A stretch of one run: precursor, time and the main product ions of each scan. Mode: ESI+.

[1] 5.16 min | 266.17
| m/z | rel. int. |
|---|---|
| 95.9275 | 16 |
| 107.0476 | 15 |
| 108.0109 | 23 |
| 108.8630 | 21 |
| 136.0807 | 25 |
| 138.1451 | 14 |
| 152.1265 | 18 |
| 164.1783 | 21 |
| 166.0294 | 23 |
| 172.0980 | 17 |
| 178.0908 | 19 |
| 179.9999 | 30 |
| 181.0359 | 16 |
| 188.0016 | 16 |
| 190.9628 | 14 |
| 192.0134 | 36 |
| 194.0866 | 19 |
| 202.0956 | 30 |
| 204.1709 | 33 |
| 206.1353 | 71 |
| 207.0775 | 15 |
| 208.0653 | 32 |
| 210.1099 | 21 |
| 220.0681 | 152 |
| 220.9995 | 41 |
| 222.0947 | 154 |
| 223.0123 | 22 |
| 224.1481 | 65 |
| 230.0322 | 80 |
| 231.1568 | 32 |
| 234.0314 | 50 |
| 237.7317 | 19 |
| 238.2681 | 92 |
| 248.0956 | 999 |
| 249.0956 | 163 |
| 257.2560 | 40 |

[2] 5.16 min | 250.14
| m/z | rel. int. |
|---|---|
| 124.1281 | 19 |
| 137.9380 | 31 |
| 146.0865 | 29 |
| 148.0855 | 18 |
| 150.0426 | 20 |
| 152.0876 | 22 |
| 164.0868 | 56 |
| 166.0523 | 34 |
| 176.0590 | 59 |
| 178.0330 | 44 |
| 179.0989 | 29 |
| 186.0602 | 31 |
| 187.2259 | 29 |
| 188.1974 | 22 |
| 189.0452 | 30 |
| 189.9951 | 116 |
| 190.9980 | 26 |
| 192.0842 | 23 |
| 194.0427 | 22 |
| 204.0450 | 203 |
| 204.9994 | 93 |
| 206.1318 | 168 |
| 207.1429 | 42 |
| 208.1233 | 102 |
| 214.0733 | 51 |
| 215.1157 | 35 |
| 218.0625 | 99 |
| 220.1110 | 28 |
| 220.9732 | 46 |
| 222.0925 | 119 |
| 227.9666 | 23 |
| 231.0970 | 121 |
| 232.0719 | 999 |
| 232.9501 | 213 |
| 235.0693 | 47 |
| 240.8359 | 49 |

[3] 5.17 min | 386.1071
| m/z | rel. int. |
|---|---|
| 228.1965 | 17 |
| 237.9826 | 10 |
| 248.9830 | 10 |
| 259.1544 | 22 |
| 267.0287 | 20 |
| 268.2330 | 11 |
| 281.9182 | 14 |
| 304.0281 | 50 |
| 305.2694 | 18 |
| 306.2940 | 50 |
| 312.1214 | 19 |
| 315.0955 | 28 |
| 322.1493 | 28 |
| 324.1961 | 41 |
| 325.1683 | 14 |
| 326.1755 | 27 |
| 327.3092 | 10 |
| 329.1245 | 14 |
| 332.1191 | 20 |
| 340.1587 | 154 |
| 341.0579 | 78 |
| 342.1703 | 74 |
| 344.1487 | 12 |
| 350.0389 | 116 |
| 351.1461 | 64 |
| 354.2416 | 24 |
| 358.1175 | 56 |
| 367.1083 | 13 |
| 368.0790 | 999 |
| 368.9874 | 234 |
| 377.6579 | 12 |

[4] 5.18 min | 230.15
| m/z | rel. int. |
|---|---|
| 71.9279 | 18 |
| 83.0671 | 26 |
| 84.9989 | 38 |
| 95.9870 | 61 |
| 96.8774 | 82 |
| 101.9707 | 28 |
| 107.9546 | 34 |
| 110.8648 | 30 |
| 111.9739 | 77 |
| 113.9220 | 265 |
| 117.0789 | 29 |
| 124.0786 | 22 |
| 124.9568 | 26 |
| 125.9935 | 90 |
| 142.1593 | 22 |
| 144.0849 | 28 |
| 152.1711 | 51 |
| 153.0905 | 39 |
| 154.1196 | 38 |
| 156.0829 | 37 |
| 156.8119 | 29 |
| 168.0116 | 21 |
| 169.9897 | 95 |
| 170.8835 | 33 |
| 182.0296 | 24 |
| 184.1247 | 113 |
| 184.9637 | 21 |
| 186.1387 | 54 |
| 188.0243 | 62 |
| 189.0598 | 26 |
| 194.0671 | 105 |
| 195.1779 | 29 |
| 198.1499 | 32 |
| 202.0201 | 83 |
| 212.0096 | 999 |
| 213.0830 | 116 |

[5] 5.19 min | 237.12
| m/z | rel. int. |
|---|---|
| 123.9884 | 12 |
| 126.1096 | 13 |
| 134.9719 | 22 |
| 136.0772 | 15 |
| 137.1780 | 20 |
| 148.9903 | 21 |
| 150.9230 | 26 |
| 153.0379 | 11 |
| 163.0549 | 26 |
| 164.1053 | 12 |
| 165.0568 | 12 |
| 166.9737 | 16 |
| 175.9211 | 33 |
| 177.0626 | 38 |
| 178.0286 | 39 |
| 179.0317 | 22 |
| 179.9670 | 15 |
| 181.0497 | 26 |
| 182.1942 | 15 |
| 191.0656 | 183 |
| 192.0580 | 36 |
| 193.0117 | 87 |
| 194.0223 | 29 |
| 194.9679 | 76 |
| 195.8911 | 14 |
| 201.2087 | 40 |
| 202.1712 | 14 |
| 205.0374 | 40 |
| 207.1534 | 15 |
| 209.1551 | 110 |
| 219.0842 | 999 |
| 220.0214 | 149 |
| 221.9993 | 14 |
| 227.9753 | 12 |
| 232.2504 | 21 |

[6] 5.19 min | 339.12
| m/z | rel. int. |
|---|---|
| 192.2145 | 15 |
| 220.1844 | 10 |
| 220.9619 | 10 |
| 234.2502 | 11 |
| 235.1703 | 14 |
| 236.1561 | 11 |
| 249.0824 | 10 |
| 250.0048 | 13 |
| 252.1145 | 22 |
| 253.0866 | 12 |
| 258.9171 | 12 |
| 260.1844 | 19 |
| 260.9906 | 24 |
| 264.1897 | 13 |
| 266.1656 | 27 |
| 273.1743 | 16 |
| 275.1028 | 40 |
| 276.2468 | 15 |
| 277.1807 | 89 |
| 278.1494 | 27 |
| 279.1201 | 67 |
| 281.0445 | 14 |
| 292.0331 | 29 |
| 293.0694 | 97 |
| 294.0305 | 46 |
| 295.0942 | 132 |
| 296.1080 | 16 |
| 297.2781 | 17 |
| 301.9544 | 11 |
| 303.0260 | 108 |
| 304.0582 | 51 |
| 311.1789 | 30 |
| 320.1644 | 61 |
| 321.0929 | 999 |
| 322.0232 | 221 |
| 323.2593 | 10 |

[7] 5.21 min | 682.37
| m/z | rel. int. |
|---|---|
| 238.9945 | 41 |
| 274.8604 | 44 |
| 282.7330 | 30 |
| 400.3905 | 31 |
| 424.9772 | 29 |
| 435.1686 | 40 |
| 437.5378 | 51 |
| 473.9047 | 47 |
| 490.0931 | 60 |
| 493.0464 | 30 |
| 545.2997 | 40 |
| 549.2477 | 46 |
| 557.1430 | 42 |
| 567.9342 | 31 |
| 584.0930 | 41 |
| 585.3091 | 59 |
| 600.1463 | 42 |
| 601.7872 | 43 |
| 602.3550 | 76 |
| 605.2401 | 50 |
| 609.9868 | 28 |
| 611.1307 | 35 |
| 617.9915 | 46 |
| 618.5811 | 31 |
| 620.4017 | 35 |
| 620.9706 | 49 |
| 636.2220 | 52 |
| 638.2578 | 76 |
| 639.7410 | 49 |
| 646.1387 | 195 |
| 646.9652 | 95 |
| 651.2443 | 28 |
| 653.7283 | 34 |
| 661.8875 | 48 |
| 664.0076 | 999 |
| 665.1436 | 433 |

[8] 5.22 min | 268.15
| m/z | rel. int. |
|---|---|
| 136.0478 | 12 |
| 149.9811 | 18 |
| 164.1587 | 36 |
| 165.0627 | 16 |
| 166.1771 | 58 |
| 168.1547 | 30 |
| 168.9606 | 13 |
| 176.1434 | 14 |
| 179.9969 | 77 |
| 182.1314 | 14 |
| 184.1428 | 32 |
| 186.9981 | 13 |
| 188.1318 | 16 |
| 190.1362 | 24 |
| 191.1812 | 14 |
| 194.0229 | 82 |
| 195.0893 | 23 |
| 196.0659 | 41 |
| 198.0137 | 24 |
| 204.1489 | 30 |
| 206.1869 | 51 |
| 208.0542 | 97 |
| 209.1836 | 24 |
| 211.9554 | 91 |
| 222.0620 | 139 |
| 223.1453 | 46 |
| 224.1033 | 122 |
| 225.1185 | 35 |
| 226.0717 | 19 |
| 232.1184 | 111 |
| 232.9276 | 13 |
| 236.1768 | 48 |
| 238.2862 | 19 |
| 240.1449 | 62 |
| 250.1228 | 999 |
| 251.0959 | 95 |

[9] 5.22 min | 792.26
| m/z | rel. int. |
|---|---|
| 255.1853 | 70 |
| 310.1821 | 129 |
| 361.1850 | 153 |
| 367.3109 | 95 |
| 380.0846 | 130 |
| 401.9845 | 72 |
| 433.9750 | 114 |
| 457.0634 | 103 |
| 482.2289 | 78 |
| 491.9695 | 96 |
| 540.5032 | 69 |
| 555.1509 | 150 |
| 560.1355 | 86 |
| 563.2797 | 100 |
| 571.9240 | 71 |
| 598.3749 | 149 |
| 620.5947 | 78 |
| 638.3307 | 109 |
| 659.2658 | 78 |
| 692.1515 | 135 |
| 710.1417 | 92 |
| 712.0748 | 119 |
| 729.8788 | 209 |
| 730.4240 | 174 |
| 738.2761 | 159 |
| 747.8303 | 113 |
| 748.3912 | 84 |
| 750.4742 | 93 |
| 755.7654 | 240 |
| 760.3799 | 141 |
| 761.2214 | 82 |
| 770.3170 | 136 |
| 774.0701 | 999 |
| 775.1119 | 239 |
| 776.4263 | 115 |
| 779.9059 | 173 |

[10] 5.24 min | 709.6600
| m/z | rel. int. |
|---|---|
| 288.1299 | 36 |
| 310.2270 | 46 |
| 320.0997 | 35 |
| 375.3968 | 52 |
| 407.4683 | 46 |
| 415.2006 | 51 |
| 427.9019 | 33 |
| 446.9068 | 40 |
| 454.0708 | 34 |
| 490.5030 | 57 |
| 493.0733 | 56 |
| 497.3893 | 35 |
| 510.3988 | 37 |
| 514.0360 | 35 |
| 560.3432 | 71 |
| 567.1301 | 48 |
| 570.1990 | 47 |
| 577.8795 | 81 |
| 622.2764 | 63 |
| 626.4850 | 44 |
| 636.1772 | 36 |
| 637.1805 | 52 |
| 646.9943 | 35 |
| 648.1401 | 61 |
| 656.7334 | 33 |
| 663.1893 | 66 |
| 665.1635 | 121 |
| 666.0024 | 117 |
| 673.0529 | 155 |
| 674.1709 | 80 |
| 675.1579 | 49 |
| 677.4236 | 33 |
| 687.0120 | 65 |
| 691.0416 | 999 |
| 692.1072 | 343 |
| 694.8823 | 68 |

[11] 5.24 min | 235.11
| m/z | rel. int. |
|---|---|
| 83.9563 | 14 |
| 101.0012 | 12 |
| 145.0745 | 15 |
| 149.8844 | 14 |
| 173.0651 | 17 |
| 175.0370 | 36 |
| 179.0287 | 210 |
| 189.0574 | 85 |
| 190.1204 | 15 |
| 191.0240 | 183 |
| 192.0660 | 25 |
| 193.0387 | 47 |
| 198.9498 | 12 |
| 203.2047 | 10 |
| 204.9993 | 40 |
| 207.1105 | 65 |
| 217.0709 | 999 |
| 218.0503 | 48 |
| 226.1233 | 28 |

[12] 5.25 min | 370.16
| m/z | rel. int. |
|---|---|
| 169.9385 | 13 |
| 251.9830 | 28 |
| 262.0991 | 18 |
| 265.0678 | 15 |
| 267.0530 | 13 |
| 279.0495 | 13 |
| 280.2906 | 14 |
| 280.9772 | 15 |
| 288.1857 | 23 |
| 289.2404 | 19 |
| 290.1421 | 105 |
| 298.2294 | 14 |
| 299.1464 | 13 |
| 306.0583 | 14 |
| 306.9495 | 24 |
| 308.1500 | 152 |
| 309.0977 | 49 |
| 310.1331 | 42 |
| 311.0999 | 22 |
| 316.1389 | 14 |
| 323.2259 | 32 |
| 324.0848 | 85 |
| 325.0652 | 55 |
| 326.2249 | 78 |
| 327.2552 | 18 |
| 333.2192 | 45 |
| 334.1104 | 115 |
| 335.1617 | 73 |
| 337.2320 | 19 |
| 338.1064 | 23 |
| 341.2874 | 16 |
| 342.1811 | 19 |
| 351.1202 | 377 |
| 352.0588 | 999 |
| 353.0118 | 329 |
| 360.3682 | 20 |

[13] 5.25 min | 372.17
| m/z | rel. int. |
|---|---|
| 226.0646 | 13 |
| 230.1440 | 14 |
| 236.0209 | 11 |
| 239.9377 | 16 |
| 252.2539 | 11 |
| 268.0747 | 14 |
| 274.9457 | 12 |
| 280.2382 | 16 |
| 283.9017 | 12 |
| 286.0667 | 13 |
| 292.1611 | 26 |
| 307.2849 | 15 |
| 308.1922 | 29 |
| 309.0363 | 30 |
| 310.1915 | 66 |
| 310.8711 | 14 |
| 312.0359 | 28 |
| 313.1568 | 23 |
| 318.0753 | 12 |
| 318.7965 | 20 |
| 322.1902 | 15 |
| 325.1631 | 19 |
| 326.1525 | 88 |
| 327.1090 | 92 |
| 328.1591 | 81 |
| 329.2539 | 34 |
| 335.1509 | 12 |
| 336.0842 | 110 |
| 336.9137 | 63 |
| 341.2088 | 11 |
| 342.4105 | 14 |
| 344.1763 | 19 |
| 353.1708 | 139 |
| 354.1672 | 999 |
| 355.0718 | 367 |
| 356.0463 | 16 |

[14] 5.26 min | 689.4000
| m/z | rel. int. |
|---|---|
| 260.0038 | 43 |
| 316.3675 | 40 |
| 321.0658 | 40 |
| 330.8253 | 41 |
| 345.9513 | 39 |
| 417.3815 | 52 |
| 439.0988 | 37 |
| 489.3144 | 38 |
| 493.1851 | 43 |
| 534.2004 | 155 |
| 555.0119 | 51 |
| 574.1797 | 61 |
| 575.4056 | 38 |
| 586.3314 | 38 |
| 590.7855 | 37 |
| 591.3043 | 158 |
| 591.9350 | 40 |
| 601.2172 | 64 |
| 609.3737 | 37 |
| 611.0357 | 46 |
| 619.5645 | 76 |
| 625.0845 | 44 |
| 626.6379 | 84 |
| 635.2356 | 118 |
| 637.3190 | 50 |
| 638.9103 | 62 |
| 643.2890 | 87 |
| 645.2620 | 158 |
| 646.2411 | 92 |
| 653.2128 | 153 |
| 653.9073 | 192 |
| 658.7188 | 78 |
| 661.1053 | 75 |
| 671.0472 | 999 |
| 671.9267 | 320 |
| 672.5541 | 144 |

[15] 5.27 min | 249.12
| m/z | rel. int. |
|---|---|
| 97.9961 | 41 |
| 109.0775 | 14 |
| 114.9040 | 16 |
| 161.9530 | 14 |
| 163.0386 | 29 |
| 164.0398 | 23 |
| 166.1873 | 22 |
| 167.1556 | 19 |
| 177.0342 | 27 |
| 180.1478 | 32 |
| 187.1108 | 18 |
| 188.1455 | 40 |
| 189.1421 | 41 |
| 190.0461 | 24 |
| 191.0417 | 34 |
| 193.0752 | 46 |
| 202.0770 | 27 |
| 203.0685 | 109 |
| 203.9762 | 106 |
| 205.0863 | 117 |
| 205.9508 | 34 |
| 207.0946 | 41 |
| 212.9928 | 16 |
| 216.0728 | 27 |
| 217.1808 | 77 |
| 218.0190 | 16 |
| 219.1311 | 22 |
| 220.1408 | 33 |
| 221.1544 | 91 |
| 222.1201 | 30 |
| 227.0666 | 15 |
| 230.1972 | 97 |
| 231.0427 | 999 |
| 232.1185 | 125 |
| 232.9841 | 19 |
| 240.1744 | 24 |

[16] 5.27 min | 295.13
| m/z | rel. int. |
|---|---|
| 152.0320 | 18 |
| 176.2063 | 20 |
| 192.0431 | 26 |
| 194.1843 | 17 |
| 203.0684 | 22 |
| 204.9415 | 29 |
| 208.0540 | 44 |
| 214.8570 | 19 |
| 216.1462 | 18 |
| 218.9374 | 20 |
| 220.1157 | 39 |
| 220.9923 | 41 |
| 222.1281 | 21 |
| 230.1731 | 33 |
| 231.0524 | 26 |
| 233.0404 | 91 |
| 234.1078 | 85 |
| 235.1552 | 53 |
| 236.1585 | 49 |
| 237.0649 | 25 |
| 239.0000 | 21 |
| 248.1060 | 93 |
| 249.1242 | 185 |
| 250.0929 | 105 |
| 251.0313 | 149 |
| 252.2658 | 36 |
| 253.1106 | 47 |
| 258.1523 | 19 |
| 259.0658 | 144 |
| 259.8966 | 36 |
| 263.0511 | 36 |
| 267.1497 | 47 |
| 276.1039 | 243 |
| 277.1093 | 999 |
| 278.0539 | 198 |
| 285.9283 | 61 |

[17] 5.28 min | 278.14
| m/z | rel. int. |
|---|---|
| 119.9444 | 16 |
| 149.9727 | 14 |
| 151.0293 | 14 |
| 160.9951 | 14 |
| 164.0425 | 15 |
| 174.2142 | 20 |
| 177.0597 | 19 |
| 178.0610 | 31 |
| 190.1600 | 22 |
| 192.0217 | 42 |
| 202.1426 | 14 |
| 204.1064 | 61 |
| 204.9893 | 31 |
| 207.1787 | 25 |
| 213.8104 | 14 |
| 216.1072 | 75 |
| 217.0633 | 24 |
| 218.1219 | 84 |
| 219.2413 | 45 |
| 220.2091 | 40 |
| 232.0848 | 134 |
| 233.1816 | 30 |
| 234.1217 | 145 |
| 235.1050 | 37 |
| 236.1644 | 31 |
| 242.0995 | 43 |
| 242.9753 | 78 |
| 246.1047 | 34 |
| 247.1126 | 19 |
| 248.1240 | 19 |
| 249.1253 | 15 |
| 250.0499 | 82 |
| 258.1232 | 14 |
| 260.0573 | 999 |
| 260.9879 | 142 |
| 268.8471 | 39 |

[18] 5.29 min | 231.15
| m/z | rel. int. |
|---|---|
| 71.9281 | 24 |
| 83.9870 | 65 |
| 84.9755 | 61 |
| 96.9844 | 77 |
| 97.9668 | 64 |
| 107.9575 | 23 |
| 110.8650 | 30 |
| 111.9990 | 48 |
| 113.0389 | 43 |
| 114.0086 | 112 |
| 115.0619 | 48 |
| 126.1090 | 54 |
| 126.9710 | 79 |
| 128.0100 | 30 |
| 142.1433 | 59 |
| 152.9694 | 51 |
| 154.1476 | 29 |
| 154.8300 | 35 |
| 157.0436 | 28 |
| 160.1327 | 41 |
| 168.0822 | 40 |
| 171.1095 | 175 |
| 173.0993 | 24 |
| 185.1036 | 192 |
| 186.1194 | 61 |
| 187.0108 | 190 |
| 188.0248 | 30 |
| 188.9968 | 109 |
| 195.0453 | 46 |
| 196.1394 | 40 |
| 198.1116 | 37 |
| 202.0740 | 53 |
| 202.9792 | 142 |
| 213.0871 | 999 |
| 214.0246 | 145 |
| 215.8560 | 26 |

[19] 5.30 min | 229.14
| m/z | rel. int. |
|---|---|
| 82.9516 | 16 |
| 85.9706 | 19 |
| 101.0457 | 15 |
| 107.8658 | 18 |
| 110.9539 | 30 |
| 111.9893 | 21 |
| 115.8890 | 93 |
| 128.9949 | 80 |
| 141.0908 | 31 |
| 142.1035 | 47 |
| 144.9161 | 12 |
| 147.1165 | 130 |
| 152.1143 | 20 |
| 154.0494 | 21 |
| 155.1225 | 21 |
| 156.1221 | 15 |
| 159.1156 | 33 |
| 167.0057 | 15 |
| 169.1412 | 40 |
| 170.1909 | 14 |
| 183.0149 | 69 |
| 184.1169 | 65 |
| 184.9977 | 51 |
| 185.9650 | 34 |
| 186.9277 | 56 |
| 188.0550 | 16 |
| 192.1373 | 13 |
| 193.0825 | 65 |
| 194.1253 | 15 |
| 198.0212 | 138 |
| 201.0616 | 98 |
| 210.2165 | 45 |
| 211.0394 | 999 |
| 211.9991 | 159 |
| 213.1020 | 15 |
| 214.0583 | 27 |

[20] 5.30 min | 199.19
| m/z | rel. int. |
|---|---|
| 68.8833 | 33 |
| 69.9291 | 59 |
| 79.9942 | 28 |
| 82.9581 | 38 |
| 84.0594 | 58 |
| 86.0910 | 24 |
| 94.9591 | 45 |
| 97.0621 | 29 |
| 97.9871 | 25 |
| 99.9234 | 23 |
| 108.0726 | 38 |
| 109.0593 | 36 |
| 111.1372 | 63 |
| 114.0844 | 49 |
| 114.9382 | 30 |
| 115.9795 | 167 |
| 121.0434 | 58 |
| 121.8676 | 31 |
| 124.8933 | 30 |
| 135.0552 | 66 |
| 137.1551 | 30 |
| 139.0394 | 42 |
| 140.0748 | 44 |
| 141.0358 | 35 |
| 153.1025 | 122 |
| 154.0757 | 50 |
| 154.9670 | 58 |
| 157.0126 | 56 |
| 157.9713 | 284 |
| 162.9830 | 158 |
| 166.9549 | 49 |
| 168.1117 | 24 |
| 171.0468 | 151 |
| 171.9637 | 32 |
| 180.9691 | 999 |
| 182.0004 | 146 |

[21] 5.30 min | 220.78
| m/z | rel. int. |
|---|---|
| 111.0015 | 12 |
| 124.1265 | 14 |
| 135.1104 | 15 |
| 135.9798 | 50 |
| 137.1697 | 17 |
| 139.0424 | 18 |
| 147.0361 | 14 |
| 148.1421 | 11 |
| 149.9149 | 13 |
| 157.1087 | 11 |
| 159.9680 | 47 |
| 160.9560 | 43 |
| 164.0717 | 36 |
| 173.0184 | 18 |
| 174.1405 | 92 |
| 175.0827 | 92 |
| 176.1046 | 72 |
| 177.2153 | 91 |
| 178.1034 | 66 |
| 179.0168 | 109 |
| 181.8332 | 17 |
| 185.1153 | 26 |
| 188.0284 | 42 |
| 189.0332 | 16 |
| 190.0627 | 17 |
| 191.2199 | 14 |
| 191.9864 | 79 |
| 193.1235 | 37 |
| 202.0008 | 332 |
| 203.0394 | 999 |
| 203.9465 | 75 |
| 211.0809 | 11 |

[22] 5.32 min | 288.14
| m/z | rel. int. |
|---|---|
| 135.9894 | 31 |
| 138.0107 | 34 |
| 150.0862 | 25 |
| 151.1647 | 39 |
| 160.1260 | 17 |
| 168.0934 | 436 |
| 174.1058 | 21 |
| 190.0944 | 16 |
| 198.0346 | 18 |
| 204.0946 | 10 |
| 207.9923 | 21 |
| 211.0625 | 11 |
| 216.1232 | 22 |
| 217.2549 | 16 |
| 218.0724 | 21 |
| 224.1792 | 20 |
| 226.2356 | 39 |
| 227.1426 | 11 |
| 228.0591 | 27 |
| 230.2244 | 12 |
| 234.1126 | 192 |
| 242.1830 | 77 |
| 243.0626 | 40 |
| 244.0413 | 117 |
| 245.2150 | 41 |
| 246.0399 | 17 |
| 252.1218 | 329 |
| 253.2146 | 37 |
| 256.1962 | 18 |
| 257.0873 | 13 |
| 259.1082 | 19 |
| 260.1935 | 21 |
| 269.0685 | 19 |
| 270.1284 | 999 |
| 271.1031 | 132 |
| 288.1428 | 282 |

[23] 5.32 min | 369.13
| m/z | rel. int. |
|---|---|
| 159.1575 | 18 |
| 224.0984 | 15 |
| 239.9959 | 12 |
| 241.2767 | 11 |
| 262.3047 | 18 |
| 268.0806 | 11 |
| 272.0112 | 11 |
| 277.9957 | 15 |
| 280.2871 | 14 |
| 281.2610 | 13 |
| 285.0600 | 16 |
| 289.1092 | 23 |
| 290.1190 | 84 |
| 291.2506 | 11 |
| 295.0735 | 12 |
| 305.1162 | 31 |
| 306.1388 | 26 |
| 307.1631 | 57 |
| 308.1716 | 108 |
| 308.9742 | 21 |
| 315.2658 | 15 |
| 322.1102 | 48 |
| 323.1678 | 92 |
| 324.0634 | 80 |
| 325.1730 | 68 |
| 326.1760 | 13 |
| 328.2429 | 11 |
| 332.1264 | 28 |
| 333.0281 | 123 |
| 333.9301 | 24 |
| 337.1024 | 33 |
| 341.2773 | 34 |
| 350.1589 | 182 |
| 351.0662 | 999 |
| 352.0216 | 209 |
| 360.0952 | 13 |

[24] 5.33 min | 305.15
| m/z | rel. int. |
|---|---|
| 150.0414 | 57 |
| 181.9164 | 22 |
| 201.9632 | 24 |
| 204.0816 | 26 |
| 216.1480 | 23 |
| 219.0494 | 28 |
| 227.2151 | 37 |
| 229.8894 | 37 |
| 230.9535 | 55 |
| 232.1685 | 24 |
| 233.1228 | 53 |
| 234.0086 | 38 |
| 242.0185 | 42 |
| 243.2577 | 54 |
| 243.9748 | 41 |
| 245.0466 | 96 |
| 245.9690 | 115 |
| 252.1360 | 24 |
| 258.0364 | 46 |
| 259.1080 | 152 |
| 260.1221 | 130 |
| 261.0991 | 221 |
| 262.0519 | 100 |
| 262.9296 | 70 |
| 269.1876 | 70 |
| 270.0082 | 37 |
| 273.2018 | 65 |
| 274.2468 | 38 |
| 275.2336 | 63 |
| 276.2013 | 44 |
| 277.1590 | 139 |
| 278.2746 | 26 |
| 286.1719 | 142 |
| 287.0221 | 999 |
| 288.1099 | 258 |
| 289.0655 | 22 |

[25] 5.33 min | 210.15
| m/z | rel. int. |
|---|---|
| 110.1255 | 14 |
| 120.0785 | 18 |
| 126.9893 | 10 |
| 128.0844 | 16 |
| 147.1221 | 17 |
| 150.0847 | 196 |
| 151.0424 | 22 |
| 153.9274 | 37 |
| 162.1913 | 12 |
| 164.0465 | 65 |
| 164.9302 | 15 |
| 166.0676 | 67 |
| 167.1613 | 38 |
| 167.9438 | 95 |
| 174.0693 | 13 |
| 175.0024 | 41 |
| 177.9326 | 25 |
| 179.1106 | 14 |
| 182.0754 | 88 |
| 183.1963 | 20 |
| 192.0638 | 999 |
| 193.0066 | 151 |
| 194.1029 | 14 |

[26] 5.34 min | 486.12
| m/z | rel. int. |
|---|---|
| 172.0000 | 14 |
| 318.0144 | 14 |
| 339.3954 | 12 |
| 368.3462 | 19 |
| 371.7391 | 14 |
| 383.2324 | 13 |
| 388.1985 | 13 |
| 394.9943 | 23 |
| 396.2162 | 31 |
| 398.3062 | 13 |
| 405.2011 | 19 |
| 406.0723 | 18 |
| 408.1064 | 14 |
| 414.0654 | 22 |
| 422.0103 | 36 |
| 423.1288 | 32 |
| 424.2384 | 72 |
| 425.1235 | 15 |
| 426.0440 | 13 |
| 427.3083 | 24 |
| 432.2039 | 24 |
| 432.9998 | 33 |
| 438.9765 | 39 |
| 440.2031 | 107 |
| 441.1219 | 100 |
| 442.1092 | 59 |
| 443.1042 | 27 |
| 449.0473 | 49 |
| 450.1513 | 225 |
| 451.0031 | 220 |
| 463.5451 | 19 |
| 466.7142 | 17 |
| 467.2428 | 327 |
| 468.0903 | 999 |
| 468.9705 | 470 |
| 476.4148 | 36 |

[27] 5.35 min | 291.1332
| m/z | rel. int. |
|---|---|
| 138.0291 | 18 |
| 166.0878 | 51 |
| 168.1816 | 54 |
| 169.1441 | 45 |
| 175.9202 | 15 |
| 189.0910 | 24 |
| 202.0740 | 15 |
| 213.1027 | 16 |
| 216.0660 | 16 |
| 217.0288 | 13 |
| 218.2108 | 16 |
| 228.1225 | 22 |
| 229.2445 | 18 |
| 230.1163 | 40 |
| 231.0629 | 27 |
| 232.1548 | 28 |
| 233.0539 | 18 |
| 234.2703 | 21 |
| 235.0718 | 14 |
| 243.9902 | 19 |
| 245.0844 | 87 |
| 245.9705 | 45 |
| 247.0747 | 51 |
| 248.1475 | 32 |
| 249.0831 | 17 |
| 252.1427 | 35 |
| 253.0004 | 21 |
| 255.1628 | 21 |
| 256.0645 | 16 |
| 259.1423 | 26 |
| 261.2593 | 20 |
| 262.2009 | 27 |
| 263.1270 | 29 |
| 272.1335 | 167 |
| 273.1017 | 999 |
| 274.0679 | 132 |

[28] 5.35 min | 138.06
| m/z | rel. int. |
|---|---|
| 55.9970 | 81 |
| 67.0052 | 65 |
| 68.9167 | 15 |
| 70.0000 | 18 |
| 82.0328 | 246 |
| 83.0000 | 10 |
| 91.9588 | 113 |
| 92.8762 | 201 |
| 93.9167 | 11 |
| 94.9067 | 197 |
| 96.0882 | 703 |
| 96.8941 | 537 |
| 97.9718 | 92 |
| 108.9326 | 157 |
| 110.0161 | 999 |
| 111.0761 | 765 |
| 120.0361 | 617 |
| 120.9615 | 605 |
| 123.1419 | 36 |
| 125.8705 | 58 |

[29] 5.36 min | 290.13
| m/z | rel. int. |
|---|---|
| 138.0831 | 36 |
| 145.9286 | 14 |
| 150.1807 | 23 |
| 150.9021 | 40 |
| 168.0662 | 335 |
| 169.1335 | 34 |
| 174.0839 | 14 |
| 188.0809 | 21 |
| 190.2331 | 26 |
| 200.0720 | 25 |
| 201.0519 | 14 |
| 216.0464 | 35 |
| 217.1941 | 15 |
| 218.1299 | 15 |
| 226.1457 | 24 |
| 228.1502 | 67 |
| 230.0866 | 135 |
| 231.1060 | 26 |
| 232.1737 | 13 |
| 234.1664 | 108 |
| 244.1703 | 89 |
| 245.0184 | 50 |
| 246.1070 | 106 |
| 247.1070 | 54 |
| 252.0772 | 193 |
| 253.2195 | 20 |
| 254.1288 | 87 |
| 254.9853 | 21 |
| 258.0009 | 30 |
| 261.0008 | 15 |
| 262.0654 | 61 |
| 271.1098 | 87 |
| 272.0788 | 999 |
| 273.0539 | 175 |
| 274.1035 | 27 |
| 280.8506 | 19 |

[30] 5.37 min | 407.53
| m/z | rel. int. |
|---|---|
| 230.0153 | 17 |
| 237.2143 | 21 |
| 282.1151 | 29 |
| 289.1180 | 19 |
| 298.1198 | 20 |
| 309.2392 | 18 |
| 310.1962 | 29 |
| 315.1046 | 21 |
| 317.0845 | 36 |
| 318.1285 | 23 |
| 319.1254 | 17 |
| 327.1277 | 26 |
| 331.9286 | 17 |
| 334.1661 | 41 |
| 335.8072 | 17 |
| 343.1689 | 24 |
| 344.1277 | 64 |
| 345.1537 | 63 |
| 346.2060 | 71 |
| 347.2167 | 66 |
| 348.1544 | 94 |
| 354.2021 | 20 |
| 359.2121 | 21 |
| 361.1239 | 134 |
| 362.0863 | 87 |
| 363.1956 | 158 |
| 364.1236 | 114 |
| 371.0579 | 118 |
| 372.0778 | 143 |
| 373.0197 | 42 |
| 375.1595 | 62 |
| 376.2851 | 24 |
| 377.0312 | 19 |
| 389.1332 | 999 |
| 390.0281 | 682 |
| 391.1806 | 60 |

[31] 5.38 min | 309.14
| m/z | rel. int. |
|---|---|
| 137.1200 | 17 |
| 164.0952 | 14 |
| 165.0880 | 18 |
| 179.0084 | 17 |
| 193.9305 | 14 |
| 206.2297 | 26 |
| 208.1325 | 21 |
| 221.0791 | 23 |
| 222.1925 | 21 |
| 223.1819 | 15 |
| 228.1423 | 15 |
| 231.1016 | 15 |
| 235.0623 | 28 |
| 239.0044 | 14 |
| 244.1747 | 17 |
| 245.1716 | 35 |
| 246.1110 | 36 |
| 247.1475 | 77 |
| 248.1340 | 66 |
| 249.0762 | 42 |
| 250.1184 | 22 |
| 262.1486 | 56 |
| 263.1506 | 184 |
| 264.1007 | 134 |
| 265.0638 | 107 |
| 266.1604 | 48 |
| 272.1118 | 30 |
| 273.0616 | 62 |
| 274.0972 | 33 |
| 277.0558 | 49 |
| 278.0795 | 25 |
| 279.2434 | 32 |
| 281.0303 | 64 |
| 290.1091 | 125 |
| 291.1035 | 999 |
| 292.0986 | 269 |

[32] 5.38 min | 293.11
| m/z | rel. int. |
|---|---|
| 150.9960 | 20 |
| 152.1862 | 21 |
| 175.0848 | 17 |
| 175.9081 | 26 |
| 178.9258 | 18 |
| 202.0319 | 20 |
| 204.1770 | 61 |
| 205.1434 | 55 |
| 206.1225 | 38 |
| 209.0954 | 17 |
| 217.1046 | 25 |
| 218.0473 | 39 |
| 219.0827 | 21 |
| 220.0628 | 18 |
| 229.1136 | 30 |
| 230.0387 | 59 |
| 231.0009 | 136 |
| 232.0878 | 79 |
| 233.0912 | 59 |
| 235.1846 | 24 |
| 246.1281 | 79 |
| 247.1336 | 127 |
| 248.0999 | 120 |
| 249.0733 | 193 |
| 251.0079 | 23 |
| 256.1208 | 31 |
| 257.1306 | 115 |
| 258.1288 | 20 |
| 261.1073 | 29 |
| 263.2026 | 45 |
| 264.1841 | 45 |
| 265.2203 | 93 |
| 274.1916 | 287 |
| 275.1028 | 999 |
| 276.1616 | 184 |
| 284.1362 | 28 |

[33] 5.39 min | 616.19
| m/z | rel. int. |
|---|---|
| 332.0639 | 39 |
| 396.8444 | 29 |
| 418.1423 | 36 |
| 430.3477 | 25 |
| 475.3273 | 27 |
| 483.0797 | 34 |
| 494.2514 | 45 |
| 501.1564 | 29 |
| 509.4092 | 29 |
| 527.4877 | 30 |
| 532.3397 | 51 |
| 534.2860 | 42 |
| 535.1754 | 47 |
| 535.9514 | 77 |
| 541.9661 | 30 |
| 553.8719 | 63 |
| 556.1196 | 40 |
| 557.1161 | 28 |
| 562.8927 | 49 |
| 568.2372 | 25 |
| 570.1750 | 102 |
| 571.3197 | 102 |
| 572.3188 | 212 |
| 575.2444 | 28 |
| 576.8981 | 33 |
| 579.3157 | 30 |
| 579.8251 | 37 |
| 580.3977 | 132 |
| 581.1754 | 275 |
| 582.0179 | 44 |
| 584.2032 | 29 |
| 594.1331 | 114 |
| 594.9159 | 30 |
| 597.0776 | 43 |
| 597.9751 | 999 |
| 599.0507 | 376 |

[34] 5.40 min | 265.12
| m/z | rel. int. |
|---|---|
| 163.0979 | 14 |
| 176.9663 | 10 |
| 185.8874 | 10 |
| 191.1545 | 21 |
| 194.1712 | 29 |
| 201.0833 | 11 |
| 201.9454 | 14 |
| 203.0778 | 42 |
| 203.9831 | 25 |
| 205.1355 | 42 |
| 209.0728 | 23 |
| 219.1926 | 132 |
| 220.1412 | 13 |
| 221.1137 | 105 |
| 222.1576 | 13 |
| 223.1083 | 32 |
| 229.1584 | 47 |
| 230.1915 | 15 |
| 233.0511 | 21 |
| 235.1336 | 26 |
| 237.1387 | 73 |
| 246.0840 | 12 |
| 247.0701 | 999 |
| 247.9705 | 113 |

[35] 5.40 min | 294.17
| m/z | rel. int. |
|---|---|
| 96.0870 | 25 |
| 150.1880 | 18 |
| 165.0341 | 13 |
| 169.1885 | 13 |
| 176.1450 | 19 |
| 189.2062 | 13 |
| 190.1068 | 14 |
| 194.1821 | 18 |
| 202.0608 | 17 |
| 204.0204 | 27 |
| 205.9893 | 14 |
| 208.1234 | 19 |
| 214.1031 | 27 |
| 220.1455 | 35 |
| 222.1048 | 21 |
| 230.2363 | 108 |
| 231.1145 | 43 |
| 232.0642 | 69 |
| 233.0880 | 26 |
| 234.1375 | 28 |
| 235.1419 | 35 |
| 236.1128 | 28 |
| 248.1933 | 138 |
| 250.1867 | 131 |
| 251.0602 | 40 |
| 252.0740 | 25 |
| 257.1204 | 17 |
| 258.1503 | 78 |
| 258.8507 | 25 |
| 262.1507 | 34 |
| 263.0423 | 18 |
| 266.1377 | 30 |
| 275.0240 | 68 |
| 276.1260 | 999 |
| 277.0142 | 244 |
| 285.3159 | 15 |

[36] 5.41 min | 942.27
| m/z | rel. int. |
|---|---|
| 363.0298 | 96 |
| 374.1114 | 118 |
| 414.0422 | 57 |
| 489.9097 | 553 |
| 494.1417 | 209 |
| 513.2830 | 53 |
| 516.2496 | 112 |
| 571.8480 | 192 |
| 581.8607 | 73 |
| 622.8785 | 115 |
| 678.7983 | 69 |
| 704.0524 | 99 |
| 726.2819 | 134 |
| 742.7018 | 175 |
| 796.6425 | 184 |
| 800.3695 | 152 |
| 810.2015 | 205 |
| 825.3135 | 175 |
| 825.8334 | 27 |
| 833.3149 | 200 |
| 835.3585 | 90 |
| 845.2168 | 412 |
| 854.5298 | 187 |
| 862.0468 | 348 |
| 872.4345 | 256 |
| 885.7051 | 91 |
| 898.1731 | 153 |
| 903.2997 | 528 |
| 923.2502 | 146 |
| 923.9100 | 358 |
| 924.7402 | 999 |
| 940.7093 | 132 |

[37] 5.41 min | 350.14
| m/z | rel. int. |
|---|---|
| 180.0658 | 20 |
| 208.0443 | 22 |
| 229.1816 | 20 |
| 244.2483 | 20 |
| 260.0720 | 34 |
| 260.9810 | 25 |
| 262.0561 | 28 |
| 269.1784 | 20 |
| 276.0757 | 42 |
| 277.0983 | 28 |
| 280.1617 | 23 |
| 285.9176 | 47 |
| 287.1873 | 26 |
| 288.1799 | 73 |
| 289.1319 | 78 |
| 290.1785 | 81 |
| 291.1322 | 24 |
| 296.7878 | 23 |
| 303.2839 | 59 |
| 304.1540 | 146 |
| 305.1003 | 125 |
| 306.1071 | 199 |
| 307.1157 | 33 |
| 308.2161 | 52 |
| 313.2878 | 25 |
| 314.0795 | 129 |
| 314.9882 | 106 |
| 318.0888 | 38 |
| 319.1069 | 26 |
| 320.1602 | 24 |
| 321.3249 | 22 |
| 321.9619 | 34 |
| 331.1505 | 222 |
| 332.1019 | 999 |
| 333.1042 | 475 |
| 335.3167 | 26 |

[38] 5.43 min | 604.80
| m/z | rel. int. |
|---|---|
| 312.2484 | 20 |
| 314.0127 | 30 |
| 367.8332 | 23 |
| 391.1532 | 21 |
| 395.1560 | 32 |
| 457.0522 | 33 |
| 468.1857 | 29 |
| 479.1108 | 26 |
| 507.2924 | 61 |
| 508.1636 | 20 |
| 516.1148 | 54 |
| 525.8798 | 36 |
| 530.2004 | 29 |
| 532.8171 | 22 |
| 533.4006 | 38 |
| 541.2538 | 65 |
| 543.2336 | 53 |
| 544.3260 | 56 |
| 550.8944 | 100 |
| 553.6415 | 41 |
| 555.0082 | 48 |
| 559.1382 | 94 |
| 560.3727 | 171 |
| 561.0518 | 88 |
| 568.0893 | 90 |
| 568.9122 | 143 |
| 569.4497 | 34 |
| 570.1760 | 21 |
| 572.1803 | 37 |
| 573.0588 | 48 |
| 575.6393 | 47 |
| 586.0530 | 696 |
| 587.0451 | 999 |
| 588.1054 | 113 |
| 595.1993 | 22 |
| 595.7979 | 93 |

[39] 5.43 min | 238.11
| m/z | rel. int. |
|---|---|
| 112.0761 | 25 |
| 124.0272 | 24 |
| 136.0486 | 11 |
| 137.9563 | 12 |
| 150.0435 | 39 |
| 153.9890 | 28 |
| 160.0392 | 13 |
| 164.0556 | 24 |
| 165.9301 | 14 |
| 174.1454 | 19 |
| 177.1189 | 10 |
| 178.0471 | 37 |
| 179.0624 | 30 |
| 182.0550 | 15 |
| 192.0549 | 999 |
| 193.0051 | 41 |
| 194.0610 | 99 |
| 196.0694 | 32 |
| 202.0898 | 30 |
| 203.0915 | 12 |
| 206.1668 | 53 |
| 210.0678 | 35 |
| 216.9673 | 11 |
| 220.0699 | 622 |
| 220.8093 | 119 |
| 222.0471 | 17 |
| 228.7826 | 12 |
| 229.8315 | 29 |

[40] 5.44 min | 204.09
| m/z | rel. int. |
|---|---|
| 82.0278 | 11 |
| 83.8972 | 29 |
| 103.9243 | 16 |
| 105.1007 | 15 |
| 112.0847 | 45 |
| 115.9130 | 10 |
| 122.0788 | 15 |
| 125.0870 | 15 |
| 125.8514 | 232 |
| 126.9825 | 22 |
| 138.0546 | 70 |
| 140.0462 | 107 |
| 143.0127 | 18 |
| 143.9938 | 101 |
| 146.1329 | 25 |
| 148.0655 | 32 |
| 154.1756 | 11 |
| 158.0139 | 91 |
| 159.1424 | 64 |
| 160.0179 | 140 |
| 161.1123 | 76 |
| 162.0297 | 199 |
| 162.9252 | 17 |
| 164.1987 | 15 |
| 167.9410 | 314 |
| 172.0332 | 98 |
| 173.9810 | 27 |
| 176.0544 | 115 |
| 177.1668 | 15 |
| 186.0769 | 999 |
| 187.0608 | 109 |
| 189.1146 | 77 |
| 195.1651 | 38 |
| 198.1601 | 10 |

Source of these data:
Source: Spheciospongia vesparium
Instrument: 7T LTQ FT Ultra, Thermo Fisher Scientific
Study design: Dissolved organic matter in reef seawater was profiled to test how sponge metabolism changes its composition. Seawater entering (inhalant) and exiting (exhalent) two Caribbean sponge species was compared with off reef seawater.
Run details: treatment: inhalant reef water; method: reverse phase LC, positive ESI, FT-ICR; setting: near-shore hard bottom reef; material: seawater dissolved organic matter extract
Project: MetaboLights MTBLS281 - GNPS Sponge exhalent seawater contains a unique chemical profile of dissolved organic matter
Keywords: Coral reef sea water
Accession: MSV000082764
